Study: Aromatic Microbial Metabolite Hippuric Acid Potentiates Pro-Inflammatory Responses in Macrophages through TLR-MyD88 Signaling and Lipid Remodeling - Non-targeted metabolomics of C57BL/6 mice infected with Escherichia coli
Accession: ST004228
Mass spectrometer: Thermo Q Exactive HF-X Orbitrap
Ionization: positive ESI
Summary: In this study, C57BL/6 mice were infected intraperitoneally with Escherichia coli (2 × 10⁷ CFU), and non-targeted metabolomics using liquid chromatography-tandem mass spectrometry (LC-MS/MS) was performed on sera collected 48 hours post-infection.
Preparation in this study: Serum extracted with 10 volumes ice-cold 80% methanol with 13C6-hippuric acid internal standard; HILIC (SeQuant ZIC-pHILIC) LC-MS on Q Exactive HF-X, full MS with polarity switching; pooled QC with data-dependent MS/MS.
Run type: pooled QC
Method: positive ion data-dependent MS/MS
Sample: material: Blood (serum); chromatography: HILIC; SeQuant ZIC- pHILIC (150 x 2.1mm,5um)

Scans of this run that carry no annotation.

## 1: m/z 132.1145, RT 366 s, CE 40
abundant, > 30 %: 86.0967

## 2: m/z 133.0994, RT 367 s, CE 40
abundant, > 30 %: 86.0964	87.0999 | less abundant, 10–30 %: 56.7181	129.2544

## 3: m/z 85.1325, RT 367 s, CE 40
abundant, > 30 %: 66.1157	68.1297	85.1325 | low abundance, ≤ 10 %: 57.0340

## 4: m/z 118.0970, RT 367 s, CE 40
abundant, > 30 %: 58.0656	59.0733 | low abundance, ≤ 10 %: 80.0900

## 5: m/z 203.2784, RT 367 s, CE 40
abundant, > 30 %: 85.0286 | less abundant, 10–30 %: 60.0811	145.0500 | low abundance, ≤ 10 %: 144.1024

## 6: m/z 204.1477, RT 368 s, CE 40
abundant, > 30 %: 85.0287 | less abundant, 10–30 %: 60.0811	145.0501 | low abundance, ≤ 10 %: 144.1024

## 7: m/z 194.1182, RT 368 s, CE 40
abundant, > 30 %: 72.0810	123.0114 | less abundant, 10–30 %: 71.0732	147.0808	194.1181 | low abundance, ≤ 10 %: 59.0496	70.0654	135.0443

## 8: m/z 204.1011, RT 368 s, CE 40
abundant, > 30 %: 85.0287 | less abundant, 10–30 %: 60.0812	145.0500 | low abundance, ≤ 10 %: 144.1022

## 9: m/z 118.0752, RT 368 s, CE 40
abundant, > 30 %: 58.0655	59.0733 | low abundance, ≤ 10 %: 64.0738	72.9984	77.8913

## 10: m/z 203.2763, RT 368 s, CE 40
abundant, > 30 %: 85.0286 | less abundant, 10–30 %: 60.0811	145.0499 | low abundance, ≤ 10 %: 144.1023

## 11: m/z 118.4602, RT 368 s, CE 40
abundant, > 30 %: 58.0655	59.0733 | low abundance, ≤ 10 %: 72.9960

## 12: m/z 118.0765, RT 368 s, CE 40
abundant, > 30 %: 58.0655	59.0733

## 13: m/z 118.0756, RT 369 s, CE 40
abundant, > 30 %: 58.0655	59.0733

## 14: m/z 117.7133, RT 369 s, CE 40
abundant, > 30 %: 58.0655	59.0733 | low abundance, ≤ 10 %: 61.0604	81.8887	99.0802

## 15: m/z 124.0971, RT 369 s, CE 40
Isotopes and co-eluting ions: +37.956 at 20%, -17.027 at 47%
abundant, > 30 %: 80.0487	83.0605	83.9127	107.0612

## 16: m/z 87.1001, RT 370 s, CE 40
abundant, > 30 %: 87.0999 | less abundant, 10–30 %: 70.0654

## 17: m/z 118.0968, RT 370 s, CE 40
abundant, > 30 %: 58.0654	59.0733 | low abundance, ≤ 10 %: 69.0965

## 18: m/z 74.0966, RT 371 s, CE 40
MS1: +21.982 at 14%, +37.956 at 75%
abundant, > 30 %: 74.0966 | low abundance, ≤ 10 %: 56.0499

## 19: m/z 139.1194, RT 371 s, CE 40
abundant, > 30 %: 92.1107	139.1232 | less abundant, 10–30 %: 121.0403 | low abundance, ≤ 10 %: 70.0328	111.0910

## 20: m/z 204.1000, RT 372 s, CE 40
abundant, > 30 %: 85.0286 | less abundant, 10–30 %: 60.0810	145.0499

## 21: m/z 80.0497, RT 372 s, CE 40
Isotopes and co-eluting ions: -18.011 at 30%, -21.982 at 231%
abundant, > 30 %: 80.0497 | low abundance, ≤ 10 %: 53.0390

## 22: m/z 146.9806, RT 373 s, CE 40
abundant, > 30 %: 91.0543	123.9644	130.0290 | less abundant, 10–30 %: 129.0697	130.0501

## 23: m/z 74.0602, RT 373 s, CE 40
abundant, > 30 %: 74.0603 | low abundance, ≤ 10 %: 56.0499

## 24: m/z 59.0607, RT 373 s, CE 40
abundant, > 30 %: 59.0607 | less abundant, 10–30 %: 58.0654	59.0495

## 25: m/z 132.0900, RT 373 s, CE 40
abundant, > 30 %: 86.0965 | less abundant, 10–30 %: 70.6557	70.8481	80.8481

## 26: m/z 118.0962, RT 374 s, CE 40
abundant, > 30 %: 58.0654	59.0732 | low abundance, ≤ 10 %: 72.0808

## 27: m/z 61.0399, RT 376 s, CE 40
abundant, > 30 %: 61.0399

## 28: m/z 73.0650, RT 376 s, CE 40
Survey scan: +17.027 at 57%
abundant, > 30 %: 73.0650 | low abundance, ≤ 10 %: 55.0547

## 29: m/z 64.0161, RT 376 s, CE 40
abundant, > 30 %: 59.7330	59.9912

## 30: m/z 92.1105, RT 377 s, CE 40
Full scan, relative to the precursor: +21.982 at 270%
abundant, > 30 %: 74.0868	92.1104 | low abundance, ≤ 10 %: 61.0648	82.1155

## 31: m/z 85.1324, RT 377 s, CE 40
abundant, > 30 %: 57.0340

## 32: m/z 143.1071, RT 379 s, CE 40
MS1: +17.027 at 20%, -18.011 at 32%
abundant, > 30 %: 51.4133	52.1089	59.2668	73.1374	78.8482	97.1006	101.3566	115.0868	123.5782

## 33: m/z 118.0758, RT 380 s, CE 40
abundant, > 30 %: 58.0655	59.0733 | low abundance, ≤ 10 %: 54.9506	84.0714

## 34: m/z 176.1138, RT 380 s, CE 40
abundant, > 30 %: 129.1050 | less abundant, 10–30 %: 149.0237 | low abundance, ≤ 10 %: 85.0287	111.0814	176.1125

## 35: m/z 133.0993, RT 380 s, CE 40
abundant, > 30 %: 87.1001 | less abundant, 10–30 %: 86.0971	95.4044	104.2770

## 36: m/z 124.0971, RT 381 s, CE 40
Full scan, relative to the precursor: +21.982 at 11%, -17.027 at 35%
abundant, > 30 %: 83.0605

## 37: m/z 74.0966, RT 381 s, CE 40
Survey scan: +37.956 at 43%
abundant, > 30 %: 74.0602	74.0966

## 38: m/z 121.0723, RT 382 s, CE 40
abundant, > 30 %: 65.0389	93.0448	104.0576

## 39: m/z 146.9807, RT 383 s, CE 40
abundant, > 30 %: 91.0545	123.9647	130.0293

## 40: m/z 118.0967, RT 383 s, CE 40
abundant, > 30 %: 58.0655	59.0733

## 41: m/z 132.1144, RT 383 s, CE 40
abundant, > 30 %: 86.0967 | less abundant, 10–30 %: 76.9511	98.8565	106.2344	107.2418

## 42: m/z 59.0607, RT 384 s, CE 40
abundant, > 30 %: 59.0607 | less abundant, 10–30 %: 59.0495 | low abundance, ≤ 10 %: 58.0655

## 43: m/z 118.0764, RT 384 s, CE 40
abundant, > 30 %: 58.0654	59.0733

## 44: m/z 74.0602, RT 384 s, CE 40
abundant, > 30 %: 74.0602 | low abundance, ≤ 10 %: 56.0499	60.0099

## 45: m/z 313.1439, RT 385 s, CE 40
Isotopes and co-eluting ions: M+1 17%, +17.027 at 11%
abundant, > 30 %: 91.0545	149.0237 | less abundant, 10–30 %: 193.1341 | low abundance, ≤ 10 %: 105.0449	148.1121

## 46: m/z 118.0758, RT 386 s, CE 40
abundant, > 30 %: 58.0654	59.0733

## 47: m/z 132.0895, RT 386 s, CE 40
abundant, > 30 %: 86.0966 | less abundant, 10–30 %: 50.7104	50.7737	54.4139	57.5764	75.9073	93.7020	96.3636

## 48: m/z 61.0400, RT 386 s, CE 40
abundant, > 30 %: 61.0400 | low abundance, ≤ 10 %: 53.4198	57.0601	58.3612

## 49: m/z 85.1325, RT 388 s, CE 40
abundant, > 30 %: 57.0338	67.0168	68.0247	69.0703

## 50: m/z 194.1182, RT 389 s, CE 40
abundant, > 30 %: 72.0811	123.0115 | less abundant, 10–30 %: 71.0733	194.1148 | low abundance, ≤ 10 %: 59.0495	70.0653	135.0445	147.0809

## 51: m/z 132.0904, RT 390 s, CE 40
abundant, > 30 %: 86.0967 | less abundant, 10–30 %: 92.4334	103.7940

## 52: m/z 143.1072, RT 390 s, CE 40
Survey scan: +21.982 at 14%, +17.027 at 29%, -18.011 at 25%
abundant, > 30 %: 55.6970	70.5636	103.6047	115.0870

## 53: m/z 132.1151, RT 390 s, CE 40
abundant, > 30 %: 86.0967 | low abundance, ≤ 10 %: 69.0702

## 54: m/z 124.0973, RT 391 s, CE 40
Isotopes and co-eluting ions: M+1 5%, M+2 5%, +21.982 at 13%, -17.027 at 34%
abundant, > 30 %: 83.0611	112.0398

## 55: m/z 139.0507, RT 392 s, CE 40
abundant, > 30 %: 92.1105 | less abundant, 10–30 %: 63.9551	121.0400

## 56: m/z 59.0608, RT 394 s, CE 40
abundant, > 30 %: 59.0607 | low abundance, ≤ 10 %: 58.0655	58.9955

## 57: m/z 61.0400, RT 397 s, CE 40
abundant, > 30 %: 61.0400 | low abundance, ≤ 10 %: 61.0110

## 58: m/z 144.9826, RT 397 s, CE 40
abundant, > 30 %: 72.0810	121.9665 | less abundant, 10–30 %: 62.9295	69.0176

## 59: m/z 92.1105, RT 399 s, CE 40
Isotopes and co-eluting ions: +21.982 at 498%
abundant, > 30 %: 74.0869	92.1105 | less abundant, 10–30 %: 61.0646 | low abundance, ≤ 10 %: 62.0726	83.9952	90.0837

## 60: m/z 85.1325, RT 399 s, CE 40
abundant, > 30 %: 57.0339	67.0168	68.0246

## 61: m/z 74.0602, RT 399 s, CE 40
abundant, > 30 %: 74.0602 | low abundance, ≤ 10 %: 56.0497

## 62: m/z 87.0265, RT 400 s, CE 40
abundant, > 30 %: 53.0392	70.0654	70.0735	72.0032	87.0267 | less abundant, 10–30 %: 58.9955	85.0106

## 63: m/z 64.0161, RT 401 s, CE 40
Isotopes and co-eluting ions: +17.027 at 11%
abundant, > 30 %: 62.1503

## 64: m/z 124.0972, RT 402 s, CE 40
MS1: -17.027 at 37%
abundant, > 30 %: 83.0607

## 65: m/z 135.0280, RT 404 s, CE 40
abundant, > 30 %: 63.0065	73.0652	89.0222	135.0278

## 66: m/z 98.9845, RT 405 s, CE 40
abundant, > 30 %: 98.9844 | low abundance, ≤ 10 %: 55.0179	71.0493	82.0289

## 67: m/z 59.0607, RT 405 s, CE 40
abundant, > 30 %: 59.0607 | low abundance, ≤ 10 %: 51.0156

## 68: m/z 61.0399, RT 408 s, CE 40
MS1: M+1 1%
abundant, > 30 %: 61.0399 | low abundance, ≤ 10 %: 51.5240

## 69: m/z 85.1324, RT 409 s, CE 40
abundant, > 30 %: 57.0339	57.9555	68.0245

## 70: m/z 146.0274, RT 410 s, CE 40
abundant, > 30 %: 61.0109	75.0265	118.0650	146.0272

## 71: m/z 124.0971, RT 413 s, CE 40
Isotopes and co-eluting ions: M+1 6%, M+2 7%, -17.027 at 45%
abundant, > 30 %: 83.0604	89.9023	97.8664	98.0716

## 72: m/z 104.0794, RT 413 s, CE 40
abundant, > 30 %: 58.0654

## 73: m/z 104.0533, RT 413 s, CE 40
abundant, > 30 %: 58.0655

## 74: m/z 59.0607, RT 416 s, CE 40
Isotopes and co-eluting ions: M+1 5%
abundant, > 30 %: 59.0607

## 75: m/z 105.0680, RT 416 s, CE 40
abundant, > 30 %: 58.0655	59.0688 | low abundance, ≤ 10 %: 101.9988

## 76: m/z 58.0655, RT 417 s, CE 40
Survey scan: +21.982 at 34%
abundant, > 30 %: 58.0655 | low abundance, ≤ 10 %: 56.0499

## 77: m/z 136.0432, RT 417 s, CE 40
abundant, > 30 %: 109.0107 | less abundant, 10–30 %: 65.0388	118.0655

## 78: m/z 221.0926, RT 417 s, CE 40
abundant, > 30 %: 130.0656	158.0604	175.0871	221.0937 | less abundant, 10–30 %: 132.0449	157.0767 | low abundance, ≤ 10 %: 148.1128	176.0715	204.0657	206.1618

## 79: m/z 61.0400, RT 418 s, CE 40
abundant, > 30 %: 61.0400 | low abundance, ≤ 10 %: 50.1307

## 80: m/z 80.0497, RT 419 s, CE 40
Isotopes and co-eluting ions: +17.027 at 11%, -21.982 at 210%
abundant, > 30 %: 80.0497 | low abundance, ≤ 10 %: 53.0391

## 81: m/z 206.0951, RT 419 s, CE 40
abundant, > 30 %: 147.0639	189.0744 | less abundant, 10–30 %: 119.0690	145.0846	146.0604 | low abundance, ≤ 10 %: 118.0655	133.0846	144.0780	160.0958	171.0636

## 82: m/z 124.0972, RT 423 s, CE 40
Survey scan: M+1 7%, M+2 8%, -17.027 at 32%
abundant, > 30 %: 68.9324	76.0464	77.0915	83.0606

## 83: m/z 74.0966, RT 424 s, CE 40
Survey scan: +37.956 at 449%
abundant, > 30 %: 74.0602	74.0966 | low abundance, ≤ 10 %: 74.0236

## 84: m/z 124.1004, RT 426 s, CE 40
abundant, > 30 %: 77.0915 | less abundant, 10–30 %: 100.8610	107.0605

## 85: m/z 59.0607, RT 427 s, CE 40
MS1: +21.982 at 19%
abundant, > 30 %: 59.0607 | low abundance, ≤ 10 %: 58.0654

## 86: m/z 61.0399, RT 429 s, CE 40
abundant, > 30 %: 61.0399 | low abundance, ≤ 10 %: 53.8271

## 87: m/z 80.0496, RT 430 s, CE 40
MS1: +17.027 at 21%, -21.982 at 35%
abundant, > 30 %: 80.0497 | low abundance, ≤ 10 %: 53.0390

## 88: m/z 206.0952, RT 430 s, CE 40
abundant, > 30 %: 147.0639	189.0745 | less abundant, 10–30 %: 119.0690	145.0848	146.0605 | low abundance, ≤ 10 %: 118.0657	133.0847	144.0771	160.0956	171.0641

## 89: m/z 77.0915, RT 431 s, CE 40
abundant, > 30 %: 59.0680	77.0914 | less abundant, 10–30 %: 61.0648

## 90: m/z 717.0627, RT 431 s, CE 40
abundant, > 30 %: 88.0636	90.0610	109.0852	149.9047	201.0710	211.9084	287.0448	340.0471	386.7256	465.7867

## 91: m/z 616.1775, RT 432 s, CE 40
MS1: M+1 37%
abundant, > 30 %: 498.1514	557.1649	616.1783 | less abundant, 10–30 %: 497.1433 | low abundance, ≤ 10 %: 468.1056	482.1219	483.1281

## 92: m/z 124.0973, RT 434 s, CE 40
abundant, > 30 %: 77.0914 | less abundant, 10–30 %: 59.0681 | low abundance, ≤ 10 %: 65.3060	99.6985

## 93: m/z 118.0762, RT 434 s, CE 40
abundant, > 30 %: 72.0810 | less abundant, 10–30 %: 55.0544 | low abundance, ≤ 10 %: 59.0733	65.9607

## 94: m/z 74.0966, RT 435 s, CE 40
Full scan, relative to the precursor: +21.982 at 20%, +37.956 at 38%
abundant, > 30 %: 74.0966 | low abundance, ≤ 10 %: 56.0498	57.0337	57.0614

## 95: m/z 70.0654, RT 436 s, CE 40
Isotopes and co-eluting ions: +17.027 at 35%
abundant, > 30 %: 70.0654 | low abundance, ≤ 10 %: 68.0498

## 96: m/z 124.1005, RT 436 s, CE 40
abundant, > 30 %: 77.0915 | less abundant, 10–30 %: 59.0681 | low abundance, ≤ 10 %: 82.7793

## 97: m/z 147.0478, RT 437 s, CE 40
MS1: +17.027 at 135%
abundant, > 30 %: 61.0108	87.0439	91.0540	119.0167	119.0690	123.9640	130.0290

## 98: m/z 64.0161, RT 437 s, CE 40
abundant, > 30 %: 51.4833

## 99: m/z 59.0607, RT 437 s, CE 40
abundant, > 30 %: 59.0607

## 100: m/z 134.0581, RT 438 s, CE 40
abundant, > 30 %: 98.0968	116.0535 | less abundant, 10–30 %: 103.0388

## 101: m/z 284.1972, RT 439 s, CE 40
abundant, > 30 %: 89.0600	179.9396	193.1335	239.1404	267.1325	278.9427 | less abundant, 10–30 %: 256.0341

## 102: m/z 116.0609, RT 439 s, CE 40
abundant, > 30 %: 70.0653

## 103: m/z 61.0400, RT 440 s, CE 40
abundant, > 30 %: 61.0400 | low abundance, ≤ 10 %: 52.2367

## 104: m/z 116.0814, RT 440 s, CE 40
abundant, > 30 %: 70.0653

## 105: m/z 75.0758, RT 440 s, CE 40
abundant, > 30 %: 75.0757 | low abundance, ≤ 10 %: 58.0291	73.0601

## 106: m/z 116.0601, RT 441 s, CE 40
abundant, > 30 %: 70.0653

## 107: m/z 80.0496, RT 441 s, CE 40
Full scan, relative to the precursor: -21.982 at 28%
abundant, > 30 %: 80.0496 | low abundance, ≤ 10 %: 53.0390

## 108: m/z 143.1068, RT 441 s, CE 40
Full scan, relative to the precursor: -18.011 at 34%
abundant, > 30 %: 60.9373	97.0764

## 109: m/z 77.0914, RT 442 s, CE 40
abundant, > 30 %: 59.0679	77.0914 | less abundant, 10–30 %: 61.0647

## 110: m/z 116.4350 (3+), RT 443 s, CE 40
abundant, > 30 %: 70.0653 | low abundance, ≤ 10 %: 50.7721	71.0690	74.3935	111.1023	217.9297	221.2081	316.9608

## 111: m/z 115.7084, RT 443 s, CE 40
abundant, > 30 %: 70.0653

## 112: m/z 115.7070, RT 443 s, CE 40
abundant, > 30 %: 70.0653

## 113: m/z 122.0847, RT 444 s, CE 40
abundant, > 30 %: 75.0758 | less abundant, 10–30 %: 122.0847 | low abundance, ≤ 10 %: 102.1827

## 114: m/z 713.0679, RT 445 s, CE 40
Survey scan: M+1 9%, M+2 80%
abundant, > 30 %: 88.0637	105.0900	177.0437	179.0410	283.0503	285.0475	287.0443	338.0497	340.0481 | less abundant, 10–30 %: 90.0608

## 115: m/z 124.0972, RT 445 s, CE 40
abundant, > 30 %: 77.0914 | less abundant, 10–30 %: 75.0758 | low abundance, ≤ 10 %: 50.9345	89.0942

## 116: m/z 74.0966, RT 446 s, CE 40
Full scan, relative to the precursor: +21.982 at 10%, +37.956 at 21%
abundant, > 30 %: 74.0965 | low abundance, ≤ 10 %: 56.0498

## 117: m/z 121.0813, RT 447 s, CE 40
abundant, > 30 %: 74.0723	75.0758 | less abundant, 10–30 %: 121.0808 | low abundance, ≤ 10 %: 74.0786

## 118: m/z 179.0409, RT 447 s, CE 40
abundant, > 30 %: 73.0284	105.0707	108.9275	115.9641	123.0806	133.1006	151.0288
